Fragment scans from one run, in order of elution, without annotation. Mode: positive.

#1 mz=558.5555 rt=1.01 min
558.558/1.000; 288.919/0.067; 158.962/0.053; 400.262/0.053; 296.203/0.051; 556.032/0.047;
484.941/0.046; 172.212/0.044; 401.353/0.043; 527.800/0.043; 426.249/0.042; 556.445/0.042;
218.915/0.041; 543.943/0.041; 556.362/0.041; 285.165/0.040; 509.188/0.040; 515.107/0.040

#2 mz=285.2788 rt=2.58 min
208.096/1.000; 285.281/0.179; 269.921/0.095; 240.988/0.083; 162.979/0.065; 195.103/0.062;
265.252/0.062; 241.016/0.060; 243.022/0.057; 207.065/0.054; 210.079/0.054; 144.064/0.053;
249.120/0.052; 130.103/0.051; 191.175/0.051; 264.951/0.051; 269.254/0.051; 273.213/0.051

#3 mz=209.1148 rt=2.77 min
209.115/1.000; 190.087/0.238; 140.051/0.153; 145.103/0.147; 149.092/0.135; 151.078/0.135;
113.963/0.108; 163.112/0.101; 172.949/0.099; 207.100/0.093; 135.087/0.091; 190.125/0.090;
95.050/0.088; 107.027/0.088; 133.102/0.088; 138.132/0.088; 189.059/0.088; 96.043/0.086

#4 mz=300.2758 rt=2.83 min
222.111/1.000; 300.276/0.621; 140.143/0.178; 240.984/0.169; 253.081/0.137; 223.111/0.128;
176.061/0.119; 159.092/0.104; 224.110/0.104; 148.990/0.098; 204.037/0.098; 240.087/0.096;
148.063/0.094; 298.179/0.091; 220.104/0.090; 237.068/0.088; 238.108/0.088; 291.773/0.088

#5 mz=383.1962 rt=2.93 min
383.194/1.000; 381.176/0.235; 105.071/0.188; 176.106/0.186; 367.284/0.129; 106.075/0.123;
158.082/0.121; 302.175/0.117; 325.096/0.117; 310.195/0.114; 197.034/0.112; 199.048/0.112;
275.088/0.110; 381.204/0.108; 374.170/0.104; 151.082/0.102; 222.124/0.102; 283.165/0.102

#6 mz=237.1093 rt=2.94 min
237.110/1.000; 140.053/0.155; 235.091/0.095; 163.072/0.084; 144.094/0.075; 147.017/0.061;
145.041/0.056; 162.974/0.046; 155.104/0.045; 177.089/0.043; 235.132/0.042; 219.137/0.039;
160.139/0.037; 208.080/0.037; 135.084/0.036; 214.202/0.035; 131.047/0.034; 127.076/0.034

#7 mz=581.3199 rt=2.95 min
581.320/1.000; 339.170/0.396; 579.312/0.245; 192.100/0.202; 329.171/0.187; 390.240/0.161;
269.179/0.154; 277.139/0.145; 321.160/0.125; 379.176/0.117; 340.177/0.112; 578.297/0.110;
478.184/0.102; 176.104/0.092; 219.130/0.092; 289.154/0.092; 311.076/0.092; 328.131/0.092

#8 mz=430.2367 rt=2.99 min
430.238/1.000; 428.220/0.258; 109.120/0.116; 109.104/0.114; 383.233/0.109; 326.159/0.105;
227.063/0.103; 243.100/0.103; 253.100/0.103; 135.048/0.102; 197.115/0.100; 263.120/0.100;
344.175/0.098; 140.078/0.096; 173.096/0.094; 230.096/0.094; 299.159/0.094; 227.003/0.093

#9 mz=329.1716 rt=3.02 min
329.172/1.000; 327.157/0.327; 140.054/0.061; 287.127/0.061; 109.100/0.060; 310.158/0.052;
135.085/0.041; 140.147/0.039; 209.086/0.039; 213.074/0.039; 150.044/0.037; 180.105/0.037;
229.156/0.036; 271.167/0.036; 164.047/0.035; 196.124/0.035; 273.118/0.035; 309.131/0.035

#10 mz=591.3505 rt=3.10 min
142.086/1.000; 227.175/0.391; 114.092/0.338; 133.105/0.200; 297.121/0.197; 241.194/0.138;
589.320/0.137; 589.267/0.130; 115.097/0.113; 574.280/0.106; 124.121/0.104; 305.102/0.101;
219.103/0.096; 149.097/0.094; 169.064/0.092; 206.115/0.092; 248.141/0.092; 334.191/0.092

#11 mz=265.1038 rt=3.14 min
265.105/1.000; 263.124/0.649; 219.099/0.302; 197.114/0.213; 137.096/0.151; 245.156/0.134;
205.102/0.130; 263.167/0.110; 223.083/0.106; 109.102/0.094; 133.101/0.089; 205.122/0.086;
220.129/0.082; 113.066/0.080; 185.108/0.080; 191.062/0.075; 191.116/0.074; 236.134/0.074

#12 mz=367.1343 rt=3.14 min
367.136/1.000; 365.202/0.133; 365.154/0.118; 106.077/0.110; 140.062/0.097; 305.181/0.093;
313.259/0.093; 365.105/0.093; 109.101/0.088; 195.103/0.088; 197.087/0.088; 133.068/0.087;
349.135/0.087; 197.115/0.085; 263.130/0.085; 349.207/0.085; 157.102/0.082; 173.036/0.082

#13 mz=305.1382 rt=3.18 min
305.135/1.000; 140.053/0.172; 157.079/0.112; 247.134/0.099; 132.972/0.056; 183.062/0.056;
245.114/0.054; 181.046/0.043; 257.954/0.042; 235.117/0.040; 286.179/0.039; 303.262/0.037;
137.063/0.035; 167.077/0.035; 163.080/0.035; 262.152/0.035; 274.082/0.035; 163.116/0.034

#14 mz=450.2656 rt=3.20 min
372.236/1.000; 390.246/0.664; 450.267/0.664; 432.259/0.477; 373.238/0.387; 140.054/0.285;
388.228/0.246; 406.239/0.196; 391.255/0.169; 107.082/0.163; 448.061/0.155; 374.240/0.151;
433.262/0.145; 155.056/0.143; 121.102/0.122; 265.099/0.120; 382.224/0.120; 177.122/0.116

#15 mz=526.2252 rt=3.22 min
526.225/1.000; 414.259/0.253; 524.277/0.144; 523.282/0.126; 305.130/0.113; 414.221/0.102;
229.065/0.072; 415.264/0.072; 267.174/0.070; 93.909/0.069; 378.273/0.066; 524.208/0.066;
176.146/0.065; 263.026/0.065; 264.125/0.064; 271.171/0.064; 327.061/0.064; 197.042/0.063

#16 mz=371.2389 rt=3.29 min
371.239/1.000; 223.992/0.118; 369.196/0.073; 329.188/0.068; 287.181/0.058; 183.081/0.056;
191.069/0.056; 225.085/0.056; 308.254/0.054; 127.076/0.052; 368.219/0.052; 157.082/0.050;
315.020/0.049; 187.101/0.048; 369.053/0.048; 93.074/0.047; 149.012/0.047; 180.137/0.047

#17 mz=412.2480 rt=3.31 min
412.250/1.000; 198.056/0.260; 338.173/0.241; 297.174/0.129; 339.182/0.101; 394.234/0.095;
327.188/0.088; 189.082/0.080; 409.210/0.078; 199.063/0.075; 221.029/0.069; 329.161/0.067;
298.177/0.066; 274.177/0.065; 137.082/0.064; 268.134/0.062; 140.054/0.060; 201.076/0.060

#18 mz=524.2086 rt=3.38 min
524.207/1.000; 337.161/0.212; 412.248/0.181; 249.145/0.130; 340.221/0.118; 413.249/0.115;
372.251/0.109; 414.256/0.103; 283.202/0.097; 381.233/0.097; 398.231/0.097; 415.275/0.094;
254.244/0.090; 268.184/0.088; 119.084/0.080; 343.223/0.080; 143.083/0.079; 211.152/0.079

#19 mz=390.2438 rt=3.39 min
140.052/1.000; 373.092/0.479; 337.112/0.298; 308.259/0.266; 125.061/0.263; 375.087/0.256;
372.235/0.245; 355.122/0.215; 374.098/0.207; 354.019/0.177; 111.044/0.141; 334.035/0.137;
117.066/0.135; 356.015/0.132; 390.248/0.127; 99.012/0.124; 149.024/0.117; 182.847/0.111

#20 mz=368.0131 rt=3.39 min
368.015/1.000; 183.999/0.601; 257.949/0.405; 255.954/0.345; 113.071/0.339; 185.997/0.268;
132.976/0.244; 219.973/0.216; 134.972/0.210; 185.007/0.204; 165.046/0.149; 201.023/0.139;
350.138/0.124; 140.057/0.114; 151.111/0.112; 149.030/0.109; 221.970/0.105; 259.949/0.102

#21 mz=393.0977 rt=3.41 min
140.053/1.000; 393.098/0.826; 391.100/0.575; 373.088/0.535; 375.084/0.383; 141.057/0.271;
376.093/0.178; 330.238/0.175; 356.139/0.166; 374.092/0.162; 377.089/0.161; 337.113/0.146;
125.062/0.138; 357.117/0.129; 142.050/0.128; 176.102/0.123; 339.109/0.117; 112.021/0.113

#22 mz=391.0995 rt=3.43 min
391.102/1.000; 140.053/0.760; 373.089/0.544; 375.087/0.269; 337.114/0.197; 354.020/0.134;
355.126/0.100; 356.012/0.096; 125.060/0.092; 374.091/0.081; 330.237/0.072; 339.108/0.070;
376.087/0.058; 181.038/0.052; 356.124/0.050; 253.098/0.050; 235.027/0.050; 195.101/0.046

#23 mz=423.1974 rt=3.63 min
423.197/1.000; 404.229/0.281; 140.055/0.256; 197.076/0.227; 420.233/0.187; 345.162/0.171;
409.048/0.171; 407.050/0.153; 408.066/0.153; 420.190/0.144; 180.094/0.137; 264.116/0.133;
387.265/0.130; 264.041/0.128; 421.233/0.124; 136.177/0.121; 217.075/0.119; 251.147/0.119

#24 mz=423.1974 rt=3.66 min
423.201/1.000; 407.050/0.203; 140.054/0.176; 409.049/0.160; 404.231/0.142; 355.187/0.128;
421.256/0.118; 373.201/0.115; 266.989/0.107; 420.129/0.095; 390.200/0.089; 145.105/0.087;
158.039/0.087; 286.912/0.086; 330.205/0.086; 168.046/0.084; 220.077/0.083; 358.104/0.083

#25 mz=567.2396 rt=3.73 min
567.243/1.000; 281.173/0.215; 451.222/0.124; 188.111/0.118; 439.173/0.118; 230.091/0.112;
189.131/0.105; 190.137/0.103; 263.175/0.099; 131.083/0.097; 412.078/0.093; 484.205/0.093;
522.232/0.093; 164.936/0.089; 167.111/0.089; 215.141/0.089; 303.152/0.089; 357.137/0.089

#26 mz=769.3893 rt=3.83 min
437.193/1.000; 355.188/0.425; 438.195/0.260; 439.195/0.205; 342.206/0.086; 650.327/0.066;
713.333/0.062; 327.235/0.060; 309.173/0.059; 667.796/0.059; 348.267/0.056; 578.011/0.056;
412.057/0.055; 179.099/0.054; 606.665/0.054; 199.112/0.053; 451.081/0.053; 587.143/0.053

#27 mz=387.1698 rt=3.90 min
387.172/1.000; 373.089/0.608; 375.091/0.255; 140.055/0.222; 383.237/0.158; 179.176/0.132;
169.044/0.129; 109.064/0.123; 263.121/0.115; 384.289/0.115; 157.043/0.107; 371.075/0.100;
385.235/0.100; 371.218/0.099; 343.216/0.095; 345.143/0.088; 281.132/0.084; 161.144/0.081

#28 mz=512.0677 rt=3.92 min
512.071/1.000; 476.092/0.292; 510.221/0.166; 510.270/0.107; 478.099/0.095; 212.104/0.085;
481.314/0.078; 478.963/0.077; 145.062/0.076; 252.132/0.072; 467.990/0.071; 431.666/0.070;
198.108/0.067; 199.042/0.067; 373.113/0.067; 477.091/0.066; 307.087/0.065; 199.017/0.064

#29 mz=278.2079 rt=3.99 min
278.212/1.000; 259.207/0.091; 189.046/0.075; 184.926/0.069; 115.959/0.068; 155.034/0.068;
111.082/0.066; 143.086/0.066; 216.010/0.066; 140.055/0.064; 276.112/0.064; 167.064/0.063;
193.973/0.063; 149.131/0.062; 219.106/0.061; 218.959/0.060; 144.112/0.054; 211.080/0.054

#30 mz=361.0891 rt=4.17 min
361.090/1.000; 140.052/0.775; 325.113/0.281; 157.078/0.215; 327.113/0.198; 169.040/0.113;
183.060/0.098; 359.227/0.066; 326.117/0.054; 346.200/0.046; 98.007/0.044; 141.052/0.038;
330.204/0.035; 126.011/0.034; 280.229/0.032; 285.057/0.031; 254.130/0.030; 143.067/0.029

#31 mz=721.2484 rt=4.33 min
372.117/1.000; 373.120/0.212; 296.192/0.108; 445.020/0.108; 405.194/0.102; 282.211/0.100;
393.142/0.098; 375.257/0.096; 529.264/0.096; 101.005/0.090; 149.094/0.090; 158.964/0.090;
226.953/0.090; 346.165/0.090; 416.180/0.090; 493.180/0.090; 571.194/0.088; 609.758/0.088

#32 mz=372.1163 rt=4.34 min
372.117/1.000; 369.262/0.291; 267.156/0.181; 370.303/0.144; 295.179/0.136; 329.245/0.136;
204.080/0.117; 121.064/0.115; 293.222/0.115; 169.105/0.103; 313.139/0.103; 185.996/0.101;
205.028/0.097; 200.085/0.096; 183.076/0.094; 197.112/0.094; 344.681/0.094; 343.186/0.092

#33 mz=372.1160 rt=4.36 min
372.116/1.000; 370.263/0.208; 369.261/0.176; 267.157/0.120; 140.054/0.076; 255.161/0.071;
138.091/0.070; 135.087/0.061; 183.095/0.058; 313.131/0.058; 329.250/0.056; 313.263/0.051;
339.120/0.051; 350.205/0.051; 313.196/0.049; 119.097/0.048; 225.165/0.048; 336.326/0.048

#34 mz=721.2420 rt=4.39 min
372.118/1.000; 374.112/0.184; 373.117/0.169; 383.085/0.057; 244.150/0.051; 361.112/0.051;
672.061/0.049; 597.304/0.048; 285.349/0.047; 504.926/0.047; 663.339/0.047; 539.214/0.044;
341.114/0.043; 446.028/0.042; 596.171/0.042; 292.167/0.041; 448.200/0.041; 549.280/0.041

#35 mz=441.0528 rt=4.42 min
140.053/1.000; 221.076/0.490; 157.079/0.327; 409.049/0.233; 141.008/0.175; 408.053/0.155;
423.040/0.155; 439.306/0.141; 250.981/0.139; 407.160/0.120; 407.053/0.116; 98.007/0.110;
115.058/0.110; 268.983/0.106; 151.028/0.104; 293.094/0.104; 425.012/0.104; 424.019/0.102

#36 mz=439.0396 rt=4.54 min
140.053/1.000; 421.033/0.631; 423.027/0.481; 407.052/0.301; 157.079/0.270; 142.048/0.240;
409.043/0.221; 424.035/0.202; 439.040/0.171; 437.237/0.157; 422.034/0.149; 318.977/0.140;
408.053/0.140; 154.071/0.116; 182.019/0.111; 404.221/0.111; 411.097/0.100; 153.069/0.097

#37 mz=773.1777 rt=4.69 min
397.090/1.000; 361.112/0.717; 399.082/0.618; 400.095/0.315; 398.094/0.283; 364.116/0.234;
396.281/0.170; 401.079/0.170; 354.198/0.135; 270.149/0.131; 397.156/0.129; 438.844/0.119;
363.108/0.105; 324.834/0.103; 448.044/0.101; 111.041/0.099; 325.128/0.099; 183.061/0.097

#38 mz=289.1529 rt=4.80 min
289.153/1.000; 233.091/0.302; 220.932/0.117; 184.049/0.109; 273.240/0.106; 158.127/0.089;
114.095/0.086; 171.119/0.085; 105.037/0.080; 121.060/0.080; 140.104/0.080; 141.020/0.080;
217.210/0.078; 226.254/0.078; 205.918/0.076; 287.179/0.076; 244.137/0.073; 54.013/0.072

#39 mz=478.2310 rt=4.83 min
478.232/1.000; 397.085/0.097; 401.076/0.091; 398.085/0.081; 250.181/0.074; 140.053/0.072;
476.278/0.060; 362.108/0.053; 394.196/0.053; 384.675/0.049; 268.030/0.048; 440.985/0.048;
399.083/0.048; 329.058/0.047; 405.863/0.045; 175.010/0.043; 217.145/0.043; 393.998/0.043

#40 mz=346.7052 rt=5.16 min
346.707/1.000; 153.055/0.126; 213.047/0.115; 218.120/0.112; 325.132/0.112; 251.118/0.104;
298.130/0.104; 113.923/0.099; 140.057/0.099; 310.216/0.095; 105.071/0.092; 147.118/0.092;
261.100/0.090; 289.154/0.090; 204.037/0.088; 237.148/0.088; 122.098/0.086; 217.917/0.086

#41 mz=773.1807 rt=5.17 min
397.087/1.000; 399.084/0.690; 398.090/0.309; 400.090/0.158; 361.112/0.133; 401.084/0.126;
363.109/0.085; 398.266/0.063; 402.087/0.051; 362.117/0.042; 285.102/0.038; 399.266/0.033

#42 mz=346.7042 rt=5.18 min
346.707/1.000; 235.230/0.111; 210.115/0.109; 265.172/0.109; 289.175/0.104; 184.028/0.102;
325.670/0.102; 134.096/0.097; 321.128/0.095; 105.069/0.091; 273.155/0.091; 242.120/0.089;
251.232/0.088; 320.868/0.088; 203.112/0.086; 304.178/0.086; 202.098/0.082; 271.230/0.082

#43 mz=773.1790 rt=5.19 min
397.087/1.000; 399.085/0.662; 398.089/0.200; 400.087/0.183; 401.080/0.172; 361.110/0.098;
363.107/0.068; 402.084/0.068; 362.111/0.038; 399.276/0.036; 140.055/0.036; 398.262/0.032

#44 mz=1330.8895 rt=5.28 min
676.440/1.000; 677.445/0.516; 678.446/0.155; 1005.404/0.067; 205.134/0.065; 1170.519/0.059;
151.111/0.057; 568.192/0.057; 943.703/0.053; 1109.792/0.053; 300.200/0.051; 674.887/0.051;
678.132/0.051

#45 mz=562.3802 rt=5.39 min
562.381/1.000; 150.092/0.094; 377.202/0.083; 275.085/0.081; 362.395/0.080; 227.114/0.075;
458.863/0.075; 295.199/0.073; 559.392/0.073; 553.284/0.072; 191.112/0.070; 321.210/0.070;
386.708/0.070; 560.314/0.070; 339.157/0.069; 179.101/0.067; 290.696/0.067; 309.078/0.067

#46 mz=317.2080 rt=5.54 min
317.209/1.000; 315.226/0.331; 315.189/0.109; 309.015/0.106; 128.988/0.070; 301.221/0.070;
215.924/0.067; 202.010/0.063; 251.194/0.063; 257.961/0.062; 242.285/0.061; 315.107/0.061;
216.185/0.058; 257.048/0.058; 275.092/0.058; 153.050/0.057; 199.059/0.057; 190.049/0.056

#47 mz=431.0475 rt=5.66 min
395.074/1.000; 397.070/0.857; 396.076/0.419; 431.052/0.281; 398.071/0.206; 285.105/0.092;
226.953/0.079; 399.066/0.057; 263.117/0.057; 140.054/0.050; 329.153/0.043; 127.867/0.042;
149.034/0.038; 323.204/0.037; 415.231/0.037; 413.169/0.035; 321.093/0.035; 351.223/0.035

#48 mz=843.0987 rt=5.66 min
433.045/1.000; 395.073/0.914; 431.049/0.839; 435.044/0.428; 397.068/0.425; 398.070/0.269;
434.049/0.239; 399.064/0.203; 436.048/0.152; 285.109/0.148; 432.055/0.101; 396.076/0.098;
605.313/0.089; 676.324/0.086; 263.119/0.085; 157.080/0.082; 140.066/0.080; 732.824/0.079

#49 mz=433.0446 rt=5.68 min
395.073/1.000; 397.070/0.802; 433.046/0.356; 396.076/0.308; 431.047/0.223; 398.073/0.198;
399.069/0.161; 285.105/0.054; 400.072/0.043; 321.078/0.041; 140.052/0.032

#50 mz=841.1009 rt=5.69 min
431.049/1.000; 433.046/0.880; 395.072/0.725; 397.069/0.409; 435.044/0.239; 432.051/0.169;
396.076/0.161; 398.073/0.115; 434.048/0.093; 436.050/0.068; 437.050/0.054; 285.104/0.053;
399.068/0.046; 400.066/0.033

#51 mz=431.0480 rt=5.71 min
395.073/1.000; 397.069/0.686; 396.074/0.357; 431.050/0.290; 398.072/0.138; 140.052/0.077;
399.064/0.076; 263.117/0.066; 321.077/0.048; 226.951/0.040; 395.134/0.040; 286.103/0.037;
390.278/0.037; 165.094/0.033; 429.279/0.032

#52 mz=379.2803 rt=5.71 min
379.281/1.000; 377.224/0.125; 221.029/0.091; 138.894/0.086; 265.982/0.083; 377.185/0.083;
338.176/0.075; 175.118/0.074; 195.114/0.072; 141.039/0.071; 317.937/0.070; 221.126/0.064;
209.026/0.062; 278.134/0.062; 323.104/0.062; 135.002/0.061; 157.060/0.061; 377.098/0.061

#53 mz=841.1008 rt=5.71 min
431.050/1.000; 433.048/0.808; 395.072/0.640; 397.069/0.488; 432.052/0.222; 396.073/0.180;
398.074/0.176; 434.048/0.150; 399.072/0.140; 435.041/0.114; 140.055/0.055; 285.100/0.047;
301.169/0.045; 292.903/0.042; 524.754/0.042; 283.198/0.041; 388.236/0.039; 669.154/0.036

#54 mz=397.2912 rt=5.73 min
397.292/1.000; 379.280/0.109; 323.220/0.085; 254.186/0.085; 295.185/0.061; 113.020/0.047;
98.034/0.041; 297.202/0.035; 380.280/0.032; 223.164/0.031; 183.099/0.031; 307.219/0.031;
309.204/0.030; 324.222/0.030; 283.193/0.029; 272.186/0.028; 269.163/0.027; 395.398/0.026

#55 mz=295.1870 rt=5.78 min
295.189/1.000; 293.205/0.199; 293.245/0.121; 160.133/0.093; 277.220/0.064; 251.204/0.057;
212.136/0.043; 237.041/0.043; 214.923/0.040; 221.034/0.039; 233.098/0.039; 257.967/0.038;
149.073/0.038; 169.123/0.036; 207.108/0.036; 277.159/0.033; 235.896/0.032; 257.089/0.032

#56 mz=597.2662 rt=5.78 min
597.270/1.000; 577.136/0.184; 553.243/0.177; 554.247/0.097; 582.246/0.096; 466.759/0.086;
481.216/0.081; 525.281/0.062; 568.262/0.059; 595.372/0.058; 495.245/0.055; 225.166/0.054;
525.221/0.054; 442.258/0.052; 507.229/0.052; 580.253/0.052; 269.169/0.051; 509.216/0.051

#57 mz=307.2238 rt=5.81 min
307.226/1.000; 305.160/0.214; 190.120/0.094; 147.080/0.081; 188.070/0.075; 272.086/0.072;
229.068/0.070; 267.158/0.066; 288.157/0.066; 228.093/0.065; 230.970/0.063; 101.003/0.062;
231.912/0.062; 140.147/0.060; 142.081/0.060; 262.091/0.060; 265.129/0.060; 191.178/0.059

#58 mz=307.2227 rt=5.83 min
307.225/1.000; 305.157/0.143; 305.210/0.052; 302.819/0.043; 172.994/0.039; 143.017/0.038;
249.195/0.038; 273.003/0.035; 95.056/0.034; 247.157/0.034; 143.105/0.031; 281.690/0.031;
199.157/0.031; 269.133/0.031; 147.130/0.030; 233.125/0.030; 238.920/0.030; 289.293/0.030

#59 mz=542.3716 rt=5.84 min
199.058/1.000; 327.179/0.959; 542.372/0.924; 221.940/0.299; 510.514/0.299; 369.676/0.284;
237.189/0.274; 437.761/0.264; 507.528/0.264; 282.114/0.254; 539.263/0.238; 388.923/0.234;
394.176/0.234; 374.174/0.228; 254.978/0.223; 489.487/0.223; 540.324/0.223; 480.476/0.218

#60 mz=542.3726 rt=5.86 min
199.058/1.000; 327.178/0.708; 542.372/0.500; 498.495/0.440; 539.354/0.284; 237.172/0.244;
463.032/0.240; 341.143/0.220; 283.165/0.196; 341.224/0.196; 467.167/0.192; 228.205/0.184;
253.134/0.180; 264.122/0.176; 490.699/0.176; 526.411/0.172; 527.352/0.172; 263.085/0.168

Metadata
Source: Cyanobacteria
Acquired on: maXis
Preparation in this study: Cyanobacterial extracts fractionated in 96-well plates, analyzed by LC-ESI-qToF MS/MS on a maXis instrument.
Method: LC-ESI-qToF MS/MS, maXis
Dataset: Cyanobacteria
